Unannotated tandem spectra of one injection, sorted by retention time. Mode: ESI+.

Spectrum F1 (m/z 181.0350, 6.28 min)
strong (>30%): 152.063 153.068
medium (5-30%): 98.960 151.057 153.078
weak (<5%): 127.057

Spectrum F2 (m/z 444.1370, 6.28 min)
strong (>30%): 345.056 345.069
medium (5-30%): 149.018 149.026 171.007 207.064 243.024 273.068 273.078 274.086 278.138 346.059 403.159
weak (<5%): 222.132 266.113 403.211 427.184 427.218

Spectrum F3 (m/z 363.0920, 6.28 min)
strong (>30%): 91.055 117.076 125.103 147.011 149.027 154.070 157.072 160.986 160.997 162.027 169.007 170.043 176.124 193.086 216.060 217.104 277.128 344.162

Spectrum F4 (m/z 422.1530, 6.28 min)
strong (>30%): 98.024 149.024 180.104 207.067 256.155
medium (5-30%): 116.033 128.074 154.123 156.067 170.120 174.078 198.115 208.071 230.117 238.139 238.149 238.162 257.153

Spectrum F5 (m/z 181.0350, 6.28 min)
strong (>30%): 152.064 153.072
medium (5-30%): 98.961 151.053 153.057 154.078 166.080
weak (<5%): 103.056

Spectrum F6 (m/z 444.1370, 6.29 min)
strong (>30%): 345.061
medium (5-30%): 149.026 247.060 273.068 273.080 278.134 328.156 346.063
weak (<5%): 154.117

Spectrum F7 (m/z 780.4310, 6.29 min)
strong (>30%): 780.438
weak (<5%): 89.061 299.094 523.218 529.136 698.338 724.766 737.262

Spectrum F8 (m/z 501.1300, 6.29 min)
strong (>30%): 97.064 149.018 151.120 179.032 189.058 207.073 229.044 236.183 237.121 275.065 278.135 295.112 355.171 369.818 385.060 420.200 447.989 455.030

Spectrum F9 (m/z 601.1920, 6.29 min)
strong (>30%): 343.085
medium (5-30%): 159.014 207.068 297.083 297.092 344.098 435.149 555.205 601.191
weak (<5%): 298.078 344.088 485.180 565.184

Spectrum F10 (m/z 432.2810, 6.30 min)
strong (>30%): 414.313 415.320
medium (5-30%): 112.110 112.116 140.035 149.029 163.130 207.064 213.082 222.113 255.058 255.071 265.104 321.219 333.185 345.176 375.153 378.241

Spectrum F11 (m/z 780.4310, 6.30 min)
strong (>30%): 780.439
weak (<5%): 225.105 305.150 351.065 361.164 384.194 496.096 501.232 504.193 516.524 570.297 601.875 617.668 623.532 700.135 720.365 759.468 764.488

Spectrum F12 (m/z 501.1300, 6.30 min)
strong (>30%): 207.069 229.066 419.267 461.217
medium (5-30%): 113.060 120.083 126.133 175.071 179.027 353.172 367.081 369.965 386.063 403.059 418.243 454.335 460.720 488.186

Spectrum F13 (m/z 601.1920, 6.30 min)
strong (>30%): 343.088
medium (5-30%): 99.047 149.024 159.011 207.065 297.081 344.085 345.096 435.152 555.204 555.230 601.200
weak (<5%): 265.101 265.117

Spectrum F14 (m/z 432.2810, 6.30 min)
strong (>30%): 112.115 321.217 414.311
medium (5-30%): 207.068 222.112 225.136 265.106 265.121 267.128 306.137 333.213 334.220 351.133 351.229 373.164 386.222 415.305 415.320

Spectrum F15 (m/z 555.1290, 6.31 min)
strong (>30%): 207.069 229.049 265.110
medium (5-30%): 149.023 149.031 230.052 266.121 305.069 310.187 363.105 364.113 371.741 398.140 412.141 456.234 511.433
weak (<5%): 237.153 263.175

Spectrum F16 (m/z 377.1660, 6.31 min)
strong (>30%): 152.069 173.092 208.114 219.108 237.198 250.169 253.201 261.114 275.165 278.178 287.229 289.180 295.185 295.194 295.215 296.113 319.152 359.163

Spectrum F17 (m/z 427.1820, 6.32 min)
strong (>30%): 114.094 149.024 242.223 243.144 265.117 346.147 347.313 386.165 387.122 387.215 409.179
medium (5-30%): 271.050 289.118 293.132 329.292 346.111 354.193 387.186

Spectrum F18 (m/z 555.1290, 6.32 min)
strong (>30%): 207.067 229.050 265.107
medium (5-30%): 103.084 149.022 203.070 266.114 305.101 331.085 331.137 363.106 363.123 370.206 421.158 493.248 497.105 497.188 538.219

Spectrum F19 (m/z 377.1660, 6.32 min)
strong (>30%): 105.030 135.088 141.076 168.039 197.040 213.104 215.148 251.214 254.176 255.069 289.180 290.210 295.153 301.160 313.120 319.152 333.208 333.302

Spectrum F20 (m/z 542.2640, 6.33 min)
strong (>30%): 113.111 127.072 149.021 189.064 191.109 202.077 207.067 215.049 265.106 277.235 318.136 318.154 324.916 339.172 351.144 478.279 479.204 485.111

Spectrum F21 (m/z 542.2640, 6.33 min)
strong (>30%): 207.068 265.108 442.346 443.289 524.242 542.258
medium (5-30%): 89.063 99.046 189.061 231.112 231.174 265.120 368.985 428.215 467.129 470.738 497.249 524.290

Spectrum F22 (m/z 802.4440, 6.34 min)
strong (>30%): 802.449
weak (<5%): 150.026 187.133 207.062 207.074 208.075 430.015 430.031 430.998 431.128 431.194 431.224 549.243 550.846 579.037 613.800 617.057 784.081

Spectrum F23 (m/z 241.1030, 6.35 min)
strong (>30%): 91.053 91.060
medium (5-30%): 57.985 92.049 92.058 142.078 153.066 158.108 165.075 181.109 201.075 212.148 225.067 226.083
weak (<5%): 108.050 117.076 151.088 185.118

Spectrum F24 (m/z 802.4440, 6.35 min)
strong (>30%): 802.455
medium (5-30%): 207.064 208.073 431.016
weak (<5%): 149.026 207.078 209.074 286.114 328.166 417.055 429.029 430.010 430.162 432.019 432.141 503.272 579.022 784.133

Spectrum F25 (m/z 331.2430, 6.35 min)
strong (>30%): 204.981 232.102 232.973 249.197
medium (5-30%): 105.067 112.121 147.125 157.110 159.121 176.113 186.087 186.094 219.128 232.090 242.201 259.128 314.248 314.264

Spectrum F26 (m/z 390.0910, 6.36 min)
strong (>30%): 149.024 207.065
medium (5-30%): 150.029 297.040 355.083
weak (<5%): 298.043

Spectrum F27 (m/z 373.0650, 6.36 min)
strong (>30%): 149.024
medium (5-30%): 204.976 207.058 207.069 265.239 297.037 297.048 355.184
weak (<5%): 150.028 356.185

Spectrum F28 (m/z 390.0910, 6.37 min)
strong (>30%): 149.024 207.066
medium (5-30%): 297.041 355.085

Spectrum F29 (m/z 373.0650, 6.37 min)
strong (>30%): 149.022 149.029
medium (5-30%): 204.982 204.992 207.063 207.077 208.076 297.045 332.204 355.186
weak (<5%): 136.124 176.079 231.105 291.201

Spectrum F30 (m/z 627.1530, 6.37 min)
strong (>30%): 265.108 403.100
medium (5-30%): 149.023 207.065 266.114 404.108 479.153 511.160

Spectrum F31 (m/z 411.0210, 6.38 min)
strong (>30%): 149.023 353.001
medium (5-30%): 109.072 149.015 167.076 167.996 204.986 207.068 236.131 237.108 309.011 323.112 327.073 329.163 353.077 371.186 393.229 411.025

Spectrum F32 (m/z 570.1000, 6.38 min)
strong (>30%): 207.064 207.072
medium (5-30%): 149.021 149.028 208.070 229.047 289.119 297.040 297.051 355.083
weak (<5%): 187.115 205.092 552.166 552.215 553.434

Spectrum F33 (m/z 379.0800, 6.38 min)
strong (>30%): 297.162 303.090 361.204
medium (5-30%): 149.026 213.053 214.066 281.137 291.196 298.158 298.181 317.210 321.132 321.158 325.177 331.267 333.206 338.139 362.277

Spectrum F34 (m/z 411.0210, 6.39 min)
strong (>30%): 149.023 352.995
medium (5-30%): 65.046 112.110 112.118 161.070 189.132 204.984 207.056 207.070 213.203 268.215 329.198 330.150 331.180 371.191 393.176 393.276

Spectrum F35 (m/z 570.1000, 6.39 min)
strong (>30%): 207.068
medium (5-30%): 81.072 140.070 149.010 149.019 149.030 197.137 208.075 230.046 231.124 255.110 265.103 265.117 355.078 382.757 490.377 509.155 553.133

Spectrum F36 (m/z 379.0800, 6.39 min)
strong (>30%): 291.192 297.163 361.203
medium (5-30%): 112.113 123.045 172.098 188.119 193.097 213.059 215.071 217.157 235.134 289.197 292.197 308.171 317.219 317.271 320.232

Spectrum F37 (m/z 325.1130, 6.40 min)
strong (>30%): 99.042 105.035 109.034 111.083 126.052 143.045 144.066 144.073 198.155 226.051 243.078 251.095 285.112
medium (5-30%): 159.116 173.141 211.117 226.040 239.150

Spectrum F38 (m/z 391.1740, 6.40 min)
strong (>30%): 149.024 150.032 204.981 290.192 391.171
medium (5-30%): 165.052 181.071 206.102 228.084 232.987 233.988 247.111 257.084 263.096 273.127 309.201 317.140 333.170

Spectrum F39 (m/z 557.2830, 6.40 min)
strong (>30%): 134.972 144.080 177.106 227.100 230.133 262.141 285.142 375.142 383.125 384.110 410.009 415.287 427.308 439.251 449.344 476.201 488.805 518.737

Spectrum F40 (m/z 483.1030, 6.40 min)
strong (>30%): 251.094 425.082
medium (5-30%): 149.024 171.010 193.048 193.065 215.033 215.042 215.057 242.223 252.091 252.100 291.062 337.125 348.241 385.013 407.206 466.264

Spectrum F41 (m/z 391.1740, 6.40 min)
strong (>30%): 333.162 391.173
medium (5-30%): 121.069 146.970 179.079 204.983 207.070 218.165 228.075 232.973 247.067 303.197 310.166 317.179 349.206 350.171 351.162 353.202

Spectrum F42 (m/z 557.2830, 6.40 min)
strong (>30%): 557.290
medium (5-30%): 107.090 166.134 186.084 207.056 207.069 265.107 274.128 339.131 384.199 404.237 407.182 441.222 458.158 477.207 499.120 503.351 508.714

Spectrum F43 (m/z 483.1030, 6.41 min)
strong (>30%): 251.096 425.088
medium (5-30%): 98.100 112.120 171.000 193.056 215.053 232.980 252.084 265.110 317.149 338.015 339.016 372.705 397.328 402.119 408.227 419.237

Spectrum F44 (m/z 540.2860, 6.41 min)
strong (>30%): 360.340 442.343
medium (5-30%): 229.050 361.343 443.348 458.346 522.308
weak (<5%): 443.333 460.358

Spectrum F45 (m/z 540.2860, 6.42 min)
strong (>30%): 360.339
medium (5-30%): 207.062 229.048 361.341 361.359 421.100 442.338 442.358 443.350 458.329 458.346 460.358 522.306 532.286 540.282
weak (<5%): 126.130 380.164 418.038

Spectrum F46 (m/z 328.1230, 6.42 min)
strong (>30%): 204.982
medium (5-30%): 91.050 105.037 117.004 146.027 149.027 156.001 160.994 168.083 173.080 199.109 206.105 219.112 252.068 269.113 282.225 293.166 310.151

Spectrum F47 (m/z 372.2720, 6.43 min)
strong (>30%): 163.124
medium (5-30%): 164.128 262.228 262.241 290.223
weak (<5%): 290.235

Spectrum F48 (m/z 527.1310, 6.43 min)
strong (>30%): 265.104 469.114
medium (5-30%): 149.027 207.065 251.087 251.097 281.101 282.102 288.095 303.085 353.707 389.301 414.197 451.104 464.213 470.116 485.311 510.355

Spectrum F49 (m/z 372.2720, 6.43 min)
strong (>30%): 163.124
medium (5-30%): 262.228 290.224

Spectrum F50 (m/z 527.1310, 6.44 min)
strong (>30%): 251.091 469.114
medium (5-30%): 121.040 149.024 207.066 265.108 266.115 303.087 408.120 465.215 470.120
weak (<5%): 149.030 281.109

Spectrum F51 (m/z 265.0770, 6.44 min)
strong (>30%): 149.024 149.032
medium (5-30%): 111.083 121.024 121.029 121.036 184.104 189.065 207.067 220.082
weak (<5%): 91.053 109.058

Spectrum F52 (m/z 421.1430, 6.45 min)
strong (>30%): 98.025 149.013 149.024 189.057 207.065 275.159 361.195
medium (5-30%): 207.078 208.067 269.045 279.155 333.214 363.177 363.193 364.143 403.148 403.209 404.218

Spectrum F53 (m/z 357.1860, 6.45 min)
strong (>30%): 138.129 166.123 357.189
medium (5-30%): 93.068 149.020 152.064 175.080 197.166 239.181 258.107 269.085 275.133 276.210 276.222 277.210 311.185 317.145 321.264

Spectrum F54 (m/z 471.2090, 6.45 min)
strong (>30%): 255.089
medium (5-30%): 133.022 174.012 185.069 209.104 229.064 254.082 269.107 357.107 379.779 384.125 384.158 394.163 425.181 431.161 431.220 445.128 453.200

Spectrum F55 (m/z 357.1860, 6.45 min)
strong (>30%): 138.128 166.123 357.190
medium (5-30%): 105.038 109.103 128.149 175.069 185.100 197.160 212.071 235.076 239.175 275.098 275.120 276.137 276.212 278.265 311.195

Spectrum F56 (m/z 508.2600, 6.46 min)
strong (>30%): 428.327
medium (5-30%): 429.331

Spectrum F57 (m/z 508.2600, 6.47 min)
strong (>30%): 428.327
medium (5-30%): 429.331

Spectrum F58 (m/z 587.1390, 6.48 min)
strong (>30%): 103.080 149.023 157.047 177.111 207.064 207.074 208.069 262.118 265.108 341.031 355.092 375.078 407.382 453.240 526.165 529.227 547.250 579.833

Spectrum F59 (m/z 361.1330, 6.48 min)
strong (>30%): 114.060 133.033 135.024 149.028 183.072 187.118 199.966 207.069 229.154 235.067 244.117 252.239 261.202 261.224 261.233 282.207 343.178 343.197

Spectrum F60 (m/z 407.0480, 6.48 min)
strong (>30%): 367.117
medium (5-30%): 221.076 263.133 275.170 319.183 319.198 347.181 363.225 364.282 389.227
weak (<5%): 261.154 345.146

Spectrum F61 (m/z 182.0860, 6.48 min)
strong (>30%): 152.065 153.072 155.087 167.087 168.091
medium (5-30%): 72.042 97.966 97.973 100.037 100.955 100.962 115.059 141.068 141.084 142.067 142.073 154.077 166.076

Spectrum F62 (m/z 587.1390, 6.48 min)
strong (>30%): 149.020 149.029 188.090 207.069
medium (5-30%): 113.067 157.045 157.056 208.067 265.138 276.115 280.092 362.121 478.369 509.231 512.157 527.255 527.298 570.334

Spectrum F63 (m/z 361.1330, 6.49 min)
strong (>30%): 105.041 112.110 114.095 133.073 149.025 179.120 194.091 203.068 207.068 261.241 344.187
medium (5-30%): 137.059 185.105 188.111 259.166 261.021 279.212 301.148

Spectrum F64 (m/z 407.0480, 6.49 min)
strong (>30%): 367.120
weak (<5%): 136.085 180.066 238.109 389.254

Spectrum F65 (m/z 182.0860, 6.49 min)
strong (>30%): 141.073 153.073 155.086 165.071 167.085 168.095
medium (5-30%): 91.055 115.055 127.060 128.062 128.071 142.076 142.084 152.064 154.080 166.085 167.092 168.108

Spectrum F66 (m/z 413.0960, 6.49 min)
strong (>30%): 149.024 189.055 297.040
medium (5-30%): 207.066 298.046 355.081
weak (<5%): 298.057

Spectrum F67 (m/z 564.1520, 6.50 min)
strong (>30%): 207.066 413.127
medium (5-30%): 149.024 208.068 355.079
weak (<5%): 414.132

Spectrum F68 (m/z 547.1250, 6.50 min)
strong (>30%): 149.023 207.066 413.122
medium (5-30%): 355.086 381.120 414.131
weak (<5%): 466.040

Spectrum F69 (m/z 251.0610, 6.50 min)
strong (>30%): 149.024
medium (5-30%): 121.030 193.051

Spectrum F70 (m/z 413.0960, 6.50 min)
strong (>30%): 149.023 297.040
medium (5-30%): 121.033 189.055 207.066 298.042 355.082 356.091
weak (<5%): 190.058 281.056 298.050

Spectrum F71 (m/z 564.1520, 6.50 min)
strong (>30%): 207.066
medium (5-30%): 149.023 208.071 381.123 413.124
weak (<5%): 414.123 414.139

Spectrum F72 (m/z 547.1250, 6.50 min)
strong (>30%): 207.067 413.128
medium (5-30%): 149.022 149.030 208.077 355.074 414.129 529.246
weak (<5%): 381.115 503.250

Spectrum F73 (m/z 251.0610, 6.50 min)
strong (>30%): 149.023
medium (5-30%): 121.029 150.027 193.049

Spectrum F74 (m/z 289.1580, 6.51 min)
strong (>30%): 105.035 149.025 160.991 179.055 193.049 204.985
medium (5-30%): 117.073 119.085 131.042 145.004 155.090 161.085 167.998 168.008 173.058 189.003 193.101 216.083

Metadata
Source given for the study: cover crops
Preparation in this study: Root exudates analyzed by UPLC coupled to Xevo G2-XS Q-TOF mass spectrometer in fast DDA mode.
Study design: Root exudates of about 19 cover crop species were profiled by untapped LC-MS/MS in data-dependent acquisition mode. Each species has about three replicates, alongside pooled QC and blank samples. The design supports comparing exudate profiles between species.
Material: root exudate
Study: CoverCrop RootExudates LCMS/MS DDA
Keywords: cover crops
Accession: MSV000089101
